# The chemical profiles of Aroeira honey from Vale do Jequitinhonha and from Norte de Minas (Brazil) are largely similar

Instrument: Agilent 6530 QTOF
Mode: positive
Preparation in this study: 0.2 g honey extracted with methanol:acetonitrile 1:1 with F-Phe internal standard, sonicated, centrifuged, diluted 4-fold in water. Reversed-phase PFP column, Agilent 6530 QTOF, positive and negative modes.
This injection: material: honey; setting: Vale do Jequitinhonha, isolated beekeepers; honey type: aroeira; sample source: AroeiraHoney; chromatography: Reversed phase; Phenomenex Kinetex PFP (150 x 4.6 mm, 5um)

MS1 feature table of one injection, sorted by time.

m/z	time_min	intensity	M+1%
667.250	2.56	1.2e3	-
1415.940	2.56	9.8e2	-
767.228	2.57	3.1e3	56
1019.813	2.57	2.5e3	-
775.219	2.57	1.8e3	56
210.076	2.57	1.7e3	-
261.028	2.57	1.6e3	-
1262.385	2.57	1.6e3	93
1082.330	2.57	1.4e3	71
615.181	2.57	1.4e3	-
106.066	2.57	1.4e3	-
856.241	2.57	1.3e3	75
677.192	2.57	1.3e3	-
444.171	2.57	1.2e3	-
1343.414	2.57	1.1e3	87
937.263	2.57	9.9e2	114
244.065	2.57	4.2e3	-
686.204	2.57	3.4e3	55
301.141	2.57	3.1e3	-
522.203	2.57	2.9e3	-
1100.339	2.57	2.6e3	96
217.066	2.57	1.9e3	-
1091.330	2.57	1.8e3	78
338.156	2.57	1.8e3	-
694.190	2.57	1.6e3	-
155.023	2.57	1.5e3	-
445.121	2.57	1.2e3	-
558.089	2.57	1.2e3	-
1018.293	2.57	1.2e3	-
187.018	2.57	9.7e2	-
938.286	2.58	4.6e3	85
435.134	2.58	4.5e3	62
310.099	2.58	4.1e3	-
703.195	2.58	4.0e3	47
416.167	2.58	3.0e3	-
848.254	2.58	2.7e3	69
232.123	2.58	2.5e3	-
420.164	2.58	2.3e3	-
1010.307	2.58	2.1e3	73
1175.367	2.58	2.1e3	-
316.112	2.58	2.0e3	-
946.274	2.58	2.0e3	102
622.170	2.58	2.0e3	-
1181.362	2.58	1.9e3	76
157.007	2.58	1.8e3	-
385.090	2.58	1.5e3	-
1108.326	2.58	1.4e3	75
720.140	2.58	1.3e3	-
1173.365	2.58	1.2e3	83
1019.311	2.59	3.7e3	-
277.090	2.59	3.0e3	-
114.091	2.59	2.2e3	-
1271.396	2.59	1.7e3	110
1027.299	2.59	1.7e3	82
1352.418	2.59	1.4e3	-
867.243	2.59	1.3e3	-
143.034	2.59	1.3e3	-
240.945	2.59	1.2e3	-
688.216	2.59	1.2e3	-
1433.438	2.59	1.0e3	-
363.070	2.60	3.0e3	-
1190.367	2.60	2.2e3	-
1272.911	2.60	2.1e3	-
214.084	2.60	1.2e3	-
451.145	2.61	1.6e3	-
270.100	2.61	1.0e3	-
458.187	2.62	4.3e3	-
595.188	2.62	1.6e3	-
1356.433	2.62	1.1e3	-
602.230	2.62	1.5e3	-
434.123	2.63	1.5e3	-
1035.809	2.63	1.4e3	-
1272.405	2.64	2.3e3	50
156.077	2.64	1.5e3	-
1353.428	2.64	1.4e3	-
649.179	2.64	1.0e3	-
110.072	2.65	3.9e3	-
1288.386	2.65	2.6e3	100
644.237	2.65	2.3e3	-
1198.357	2.65	1.9e3	78
140.068	2.65	1.8e3	-
1369.415	2.65	1.5e3	103
1190.372	2.66	4.3e3	93
849.271	2.66	3.8e3	77
1361.426	2.66	3.3e3	122
1101.352	2.66	2.8e3	99
871.251	2.66	1.9e3	-
526.145	2.66	1.8e3	-
769.757	2.66	1.2e3	-
705.187	2.67	4.0e3	33
508.164	2.67	2.5e3	-
232.126	2.67	2.3e3	-
414.151	2.67	2.2e3	-
142.086	2.67	2.1e3	-
511.125	2.67	2.1e3	-
273.105	2.67	1.9e3	-
613.662	2.67	1.9e3	-
280.094	2.67	1.9e3	-
110.048	2.67	1.8e3	-
282.108	2.67	1.8e3	-
